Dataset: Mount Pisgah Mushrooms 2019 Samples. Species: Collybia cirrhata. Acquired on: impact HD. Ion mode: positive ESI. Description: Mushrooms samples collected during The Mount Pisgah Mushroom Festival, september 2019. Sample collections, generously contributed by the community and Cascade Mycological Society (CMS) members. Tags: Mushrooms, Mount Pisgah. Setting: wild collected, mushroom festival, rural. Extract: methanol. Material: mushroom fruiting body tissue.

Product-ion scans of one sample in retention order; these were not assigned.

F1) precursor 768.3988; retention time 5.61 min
strong (>30%): 321.2279 341.0564 467.3092 595.4708 651.4594 652.4654 749.4375
medium (5-30%): 184.0523 303.2174 322.2302 323.0443 337.2612 342.0602 468.3126 469.3170 633.4523 653.4681 667.4564 669.4700 750.4412 751.4545 765.4802

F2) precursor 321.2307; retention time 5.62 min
strong (>30%): 123.0543 135.0558 179.1230 265.1646 321.2320
medium (5-30%): 81.0402 93.0407 95.0555 107.0586 109.0362 109.0737 121.0741 133.0783 147.0928 149.0757 159.0951 173.1136 177.1060 180.1243 219.1212 266.1686 303.2174

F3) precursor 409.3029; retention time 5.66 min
strong (>30%): 107.0587 133.0772 143.0621 145.0786 155.0621 157.0793 171.0966 173.0746 183.0975 195.0973 197.1140 207.0990 209.1148 223.1308 235.1318 237.1492 247.1326 265.1424 361.2444 389.2756 391.2940 409.3032

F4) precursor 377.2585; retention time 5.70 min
strong (>30%): 157.0791 159.0943
medium (5-30%): 81.0395 107.0576 142.0531 149.1103 158.0827 160.0977 171.0963 183.0963 197.1129 209.1135 211.1300 236.1399 237.1477 249.1490 250.1584 251.1644 252.1718 253.1798 357.2305 375.2951

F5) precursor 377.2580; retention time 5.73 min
strong (>30%): 157.0789 209.1148 223.1305 235.1323 249.1478 250.1559 251.1627 375.2966 377.2578
medium (5-30%): 158.0820 159.0944 183.0959 194.0910 195.0967 197.1137 208.1055 211.1288 221.1148 234.1235 236.1378 237.1489 252.1716

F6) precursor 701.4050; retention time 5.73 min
strong (>30%): 137.0357 249.1335 585.4139 586.4172
medium (5-30%): 203.1242 221.1370 231.1228 250.1371 267.1451 323.1744 337.2633 587.4207 603.4260
weak (<5%): 175.1276 213.1096 268.1492 684.4958

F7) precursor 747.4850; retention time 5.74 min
strong (>30%): 491.3691 531.4021 532.4058 613.4824
medium (5-30%): 109.0741 149.1098 154.9878 184.0532 195.1188 263.2234 277.2030 278.2066 295.2141 337.2633 338.2671 351.2444 492.3728 533.4079 614.4841 631.4931 632.4963
weak (<5%): 161.1097

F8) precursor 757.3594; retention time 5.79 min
strong (>30%): 249.1331 447.2817 585.4152 617.4397 659.2828 757.3594
medium (5-30%): 137.0359 184.0527 203.1251 250.1376 267.1454 325.0599 326.0637 327.0667 331.2135 448.2846 449.2966 561.2089 586.4171 599.4999 618.4470 660.2876

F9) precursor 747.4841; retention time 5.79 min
strong (>30%): 491.3691 492.3728 531.4017 613.4826
medium (5-30%): 109.0745 149.1090 154.9881 155.0846 184.0529 229.1267 263.2238 277.2023 278.2053 295.2138 325.0606 337.2646 351.2440 493.3746 532.4040 614.4854 631.4924 632.4957

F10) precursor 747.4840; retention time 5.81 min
strong (>30%): 491.3687 492.3744 531.4006 613.4816
medium (5-30%): 109.0744 149.1086 154.9875 155.0845 184.0530 229.1261 263.2228 277.2027 278.2076 295.2159 337.2636 338.2683 351.2421 532.4066 614.4854 631.4941 632.4967
weak (<5%): 629.4756

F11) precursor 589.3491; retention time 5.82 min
strong (>30%): 491.3687 492.3728
medium (5-30%): 67.0212 95.0569 109.0741 123.0905 135.0926 154.9879 155.0844 173.0975 229.1278 245.2107 263.2226 337.2615 493.3745
weak (<5%): 81.0404 91.0257 93.0404 107.0589 277.2013 321.2289 587.3681

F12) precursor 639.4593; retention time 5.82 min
strong (>30%): 331.2147
medium (5-30%): 109.0729 147.0931 149.1085 277.2012 279.2147 293.1984 295.2149 332.2165 494.3587 541.3836 636.4050 637.4294 639.4649
weak (<5%): 81.0398 119.0600

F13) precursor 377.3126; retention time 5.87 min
strong (>30%): 157.0789 159.0944 377.3120
medium (5-30%): 107.0586 142.0546 149.1095 158.0822 160.0983 171.0964 183.0963 197.1133 211.1304 237.1475 251.1644 252.1723 253.1790
weak (<5%): 93.0411 155.0620

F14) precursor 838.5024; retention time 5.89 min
strong (>30%): 740.5234 741.5267
medium (5-30%): 184.0538 404.2469 405.2419 422.2580 491.3682 611.4675 742.5311 838.5007
weak (<5%): 386.2376 387.2219 612.4702 709.4479 835.5793

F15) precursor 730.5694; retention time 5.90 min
strong (>30%): 115.0851 173.1324
medium (5-30%): 116.0886 117.0649 174.1361 175.1128 179.1217 231.1781 299.1819 730.5687
weak (<5%): 233.1569 321.2321 377.3120

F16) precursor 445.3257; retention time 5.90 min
strong (>30%): 69.0368 93.0395 109.0737 133.0768 135.0910 143.0600 145.0780 147.0944 149.1099 159.0949 161.1107 173.1115 187.0921 191.0856 199.1287 239.1618 407.2868 409.3042 425.2982 427.2768 443.3140 445.3246

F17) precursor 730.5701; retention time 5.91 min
strong (>30%): 115.0852 173.1327
medium (5-30%): 117.0644 174.1364 175.1118 179.1227 231.1794 265.1651 321.2327 375.2969 377.3129 393.3082 730.5700
weak (<5%): 116.0889 289.2227

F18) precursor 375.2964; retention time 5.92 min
strong (>30%): 157.0797 159.0954 195.0973 209.1136 235.1326 249.1489 250.1553 251.1621 375.2964
medium (5-30%): 69.0382 183.0945 193.0797 194.0878 207.0981 208.1075 210.1204 211.1297 221.1146 223.1315 234.1250 236.1394 252.1683

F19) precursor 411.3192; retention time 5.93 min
strong (>30%): 145.0768 155.0628 157.0792 169.0798 171.0954 183.0966 185.1131 195.0974 197.1132 209.1156 223.1313 237.1473 238.1560 239.1611 265.1441 284.1637 285.1708 363.2954 381.3062 391.2913 393.3073 409.3018

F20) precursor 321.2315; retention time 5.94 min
strong (>30%): 123.0547 265.1656 321.2310
medium (5-30%): 95.0567 107.0584 109.0374 119.0594 121.0756 124.0582 135.0562 137.0717 149.0731 179.1228 266.1694 303.2191
weak (<5%): 93.0413 109.0741 133.0761 247.1541 279.1815

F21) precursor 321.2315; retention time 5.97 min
strong (>30%): 179.1227 321.2313
medium (5-30%): 95.0565 107.0578 109.0377 123.0549 135.0562 180.1259 193.1398 265.1652
weak (<5%): 81.0393 109.0739 119.0592 191.1241 303.2207

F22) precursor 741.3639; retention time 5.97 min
strong (>30%): 184.0531 599.5021 600.5055 643.2895 644.2913 741.3635
medium (5-30%): 95.0571 135.0924 263.2229 306.2680 309.0628 310.0690 311.0693 317.1953 337.2635 465.2942 545.2141 546.2151 601.5135 645.2966 738.4951
weak (<5%): 109.0733

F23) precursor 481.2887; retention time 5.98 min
strong (>30%): 355.2154 481.2885
medium (5-30%): 337.2640 356.2193 479.3070 479.3448
weak (<5%): 81.0386 165.1020 325.2050 338.2676 461.1971 463.3163 464.3118 466.3238

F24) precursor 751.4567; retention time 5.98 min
strong (>30%): 595.4727 617.4547 618.4558 715.4318
medium (5-30%): 120.9394 184.0535 321.2288 325.1971 455.2130 596.4743 614.4857 619.4599 633.4499 635.4647 636.4705 653.4816 653.5225 716.4362 717.4394 748.4929 749.4156 749.5177

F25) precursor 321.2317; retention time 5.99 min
strong (>30%): 123.0549 179.1228
medium (5-30%): 109.0378 135.0559 180.1265 265.1656 321.2318

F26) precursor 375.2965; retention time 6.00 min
strong (>30%): 157.0791 209.1138 223.1315 235.1334 249.1489 250.1572 251.1639 375.2974
medium (5-30%): 183.0963 193.0827 195.0975 197.1118 207.0994 208.1076 210.1187 211.1312 221.1158 222.1232 234.1237 236.1386 277.1806 373.2252

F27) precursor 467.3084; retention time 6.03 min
strong (>30%): 447.2813 467.3091
medium (5-30%): 418.3039 419.3115 429.2695 430.2758 448.2863 449.2941 464.3111 465.2938
weak (<5%): 109.0756 294.1726 295.1781 311.2860 368.3429

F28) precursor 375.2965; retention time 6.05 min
strong (>30%): 235.1320 249.1494 250.1567 375.2957
medium (5-30%): 69.0380 95.0559 157.0786 181.0809 183.0970 194.0878 195.0969 197.1135 207.0982 209.1155 211.1305 223.1310 225.1456 234.1255 236.1382 251.1621
weak (<5%): 155.0632 221.1159

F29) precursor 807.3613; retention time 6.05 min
strong (>30%): 247.0789 359.1376 471.1946 807.3605
medium (5-30%): 135.0169 248.0822 360.1419 379.2736 451.3132 452.3157 472.1973 583.2507 584.2543 695.3061 696.3096
weak (<5%): 113.0328 184.0536 207.9801 380.2783

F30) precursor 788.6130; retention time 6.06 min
strong (>30%): 115.0854 173.1329
medium (5-30%): 117.0648 174.1367 175.1126 184.0533 231.1786 289.2235 599.5045 600.5065 601.5099 788.6141
weak (<5%): 116.0886 233.1581 436.3353 785.5442

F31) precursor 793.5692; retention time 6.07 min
strong (>30%): 793.5690
weak (<5%): 115.0846 173.1328 319.2158 436.3337 655.4941 656.4999

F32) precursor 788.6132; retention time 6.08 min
strong (>30%): 115.0852 173.1327
medium (5-30%): 116.0894 117.0643 174.1366 175.1122 184.0527 231.1789 233.1586 599.5016 600.5065 601.5095 788.6136

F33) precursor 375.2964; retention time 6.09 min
strong (>30%): 249.1485 250.1557 375.2964
medium (5-30%): 157.0790 159.0956 181.0796 183.0976 193.0810 195.0973 197.1153 207.0985 208.1070 209.1147 211.1298 221.1154 223.1317 225.1471 234.1245 235.1322 236.1347 251.1634 252.1660

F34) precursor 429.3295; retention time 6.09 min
strong (>30%): 83.0549 107.0574 131.0613 133.0764 135.0927 145.0770 147.0931 157.0790 159.0937 161.1105 171.0945 173.0753 173.1108 185.1127 191.0872 199.1291 213.1461 241.1801 283.2294 393.3091 411.3174 427.2389

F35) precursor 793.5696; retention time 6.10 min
strong (>30%): 793.5687
weak (<5%): 115.0852 173.1326 184.0540 319.2131 467.3077 518.3192 653.4711 655.4917 791.5123

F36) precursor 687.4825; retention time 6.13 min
strong (>30%): 687.4822
medium (5-30%): 335.2097 685.4662
weak (<5%): 95.0567 109.0735 184.0523 307.1379 317.1986 319.2135 321.2287 336.2100 375.2451 391.2409 392.2402 531.4000 547.3541 561.3724 575.5024 653.4391 654.4417 669.4676 684.4551

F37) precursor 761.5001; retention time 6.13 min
strong (>30%): 491.3697 492.3732 545.4184 613.4821
medium (5-30%): 109.0738 154.9878 209.1358 263.2224 277.2022 283.2495 337.2635 349.1313 493.3747 531.4015 532.4048 546.4232 547.4236 575.5035 600.5082 614.4869
weak (<5%): 155.0849 513.3893

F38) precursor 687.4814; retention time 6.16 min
strong (>30%): 687.4813
medium (5-30%): 335.2093 391.2379 685.4664
weak (<5%): 81.0387 93.0405 301.2072 307.1362 317.1955 319.2146 321.2298 336.2133 375.2419 376.2419 392.2419 393.2530 531.4009 547.3600 561.3746 653.4333 669.4659 684.4532

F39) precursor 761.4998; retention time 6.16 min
strong (>30%): 283.2502 491.3695 492.3727 545.4182 613.4819
medium (5-30%): 109.0743 133.0610 149.1099 154.9881 155.0848 209.1360 263.2222 277.2029 284.2531 337.2637 531.4030 532.4042 546.4216 547.4268 575.5007 600.5071 614.4858

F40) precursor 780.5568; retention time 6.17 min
strong (>30%): 184.0534
medium (5-30%): 185.0562 599.5033 685.5026 780.5558
weak (<5%): 600.5067

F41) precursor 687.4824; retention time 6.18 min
strong (>30%): 687.4819
medium (5-30%): 335.2092 391.2378 685.4661
weak (<5%): 89.0292 133.0616 317.1967 318.2010 319.2147 321.2321 336.2142 373.2292 375.2400 392.2408 393.2468 547.3596 669.4727 684.4529

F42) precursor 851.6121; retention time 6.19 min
strong (>30%): 851.6115
weak (<5%): 115.0851 173.1327 174.1353 184.0524 491.3718 575.5054 659.4636 848.6586

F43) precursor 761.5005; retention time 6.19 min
strong (>30%): 491.3693 492.3734 545.4174 613.4841
medium (5-30%): 109.0740 154.9875 155.0850 229.1279 263.2229 277.2028 337.2644 493.3775 531.4003 546.4216 575.5013 600.5076 614.4869 759.3856
weak (<5%): 351.2447

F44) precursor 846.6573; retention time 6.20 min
strong (>30%): 115.0851 173.1329
medium (5-30%): 117.0647 174.1360 175.1122 184.0534 231.1788 289.2230 846.6561
weak (<5%): 116.0887 233.1579 585.4145

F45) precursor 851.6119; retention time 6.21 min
strong (>30%): 851.6114
weak (<5%): 115.0851 173.1328 174.1352 848.6616

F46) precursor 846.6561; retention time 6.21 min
strong (>30%): 115.0852 173.1326
medium (5-30%): 117.0647 174.1361 175.1118 231.1794 289.2250 846.6531
weak (<5%): 116.0886 233.1587

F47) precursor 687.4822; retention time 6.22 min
strong (>30%): 687.4819
medium (5-30%): 335.2092 685.4667
weak (<5%): 133.0619 321.2336 336.2126 391.2382 547.3601

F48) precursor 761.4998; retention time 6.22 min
strong (>30%): 491.3690 492.3725 545.4175 613.4820
medium (5-30%): 109.0738 155.0836 263.2235 277.2029 337.2638 440.2566 493.3746 531.4003 546.4205 614.4860
weak (<5%): 184.0538 229.1273 600.5057

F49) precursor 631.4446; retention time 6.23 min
strong (>30%): 629.4388 631.4527
medium (5-30%): 317.1987 319.2154 335.2094 613.4474 628.4091
weak (<5%): 628.9102

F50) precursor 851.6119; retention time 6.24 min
strong (>30%): 851.6110
weak (<5%): 115.0845 173.1332 174.1362

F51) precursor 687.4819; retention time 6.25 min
strong (>30%): 685.4665 687.4800
medium (5-30%): 335.2088
weak (<5%): 317.1982 391.2384

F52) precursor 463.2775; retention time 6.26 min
strong (>30%): 355.2152 463.2768
medium (5-30%): 356.2184

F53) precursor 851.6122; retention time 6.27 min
strong (>30%): 851.6125
medium (5-30%): 463.2756
weak (<5%): 115.0856 173.1311 174.1376 184.0539 283.0082 411.3033 464.2801 465.2855 491.3666 545.3412 575.5022 849.5842

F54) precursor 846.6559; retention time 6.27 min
strong (>30%): 115.0852 173.1330 184.0537 463.2785
medium (5-30%): 116.0875 117.0648 157.0978 174.1365 175.1122 231.1783 277.2030 321.2325 337.2643 464.2819 491.3708 545.3427 546.3437 599.4944 613.4788 843.5431 844.5649 846.6510

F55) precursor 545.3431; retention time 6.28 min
strong (>30%): 191.0853 545.3425
medium (5-30%): 209.0968 377.2217 378.2273
weak (<5%): 104.0788 192.0883 210.0999 227.1069 359.2113 360.2130

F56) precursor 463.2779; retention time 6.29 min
strong (>30%): 355.2149 463.2772
medium (5-30%): 356.2198 461.3211
weak (<5%): 72.0496 85.0729 89.0310 95.0564 116.0454 118.0584 123.0595 133.0604 133.0750 162.1097 177.1014 179.1200 220.1634 239.1340 382.3055 383.3075 418.3050 429.2763

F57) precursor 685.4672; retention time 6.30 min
strong (>30%): 249.1330 585.4135 685.4667
medium (5-30%): 137.0354 203.1252 221.1360 250.1370 267.1453 337.2650 586.4163
weak (<5%): 175.1277 213.1110 231.1219 317.1986 321.2323 323.1747 335.2106 353.2206 373.2281 391.2407 587.4218 683.4473

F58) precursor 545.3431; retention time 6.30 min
strong (>30%): 191.0851 209.0979 377.2216 545.3423
medium (5-30%): 210.1006 378.2273
weak (<5%): 192.0902 359.2121 379.2286 543.3805

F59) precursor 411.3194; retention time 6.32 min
strong (>30%): 173.0752 191.0875
medium (5-30%): 145.0782 174.0790 175.0914 192.0903 213.1103 215.1268 393.3073 411.3164
weak (<5%): 107.0591 187.0914 267.1587 269.1763 394.3134

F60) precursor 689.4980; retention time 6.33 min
strong (>30%): 686.4704 687.4797 689.4982
medium (5-30%): 353.2205 409.2500
weak (<5%): 321.2304 335.2101 337.2629 354.2219 391.2409 575.4990 685.4691

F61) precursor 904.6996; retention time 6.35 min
strong (>30%): 115.0853 173.1326 904.6989
medium (5-30%): 117.0647 174.1361 175.1122 231.1791 233.1573 289.2248
weak (<5%): 101.0690

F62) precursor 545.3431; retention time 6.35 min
strong (>30%): 191.0851 209.0968 377.2214 545.3433
medium (5-30%): 359.2109 378.2245
weak (<5%): 192.0885 210.1003 384.3188

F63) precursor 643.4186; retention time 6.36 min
strong (>30%): 307.1400 321.2317 643.4190
medium (5-30%): 308.1432 319.2151 322.2349 363.1701 641.4349
weak (<5%): 179.1233 265.1669 337.2652
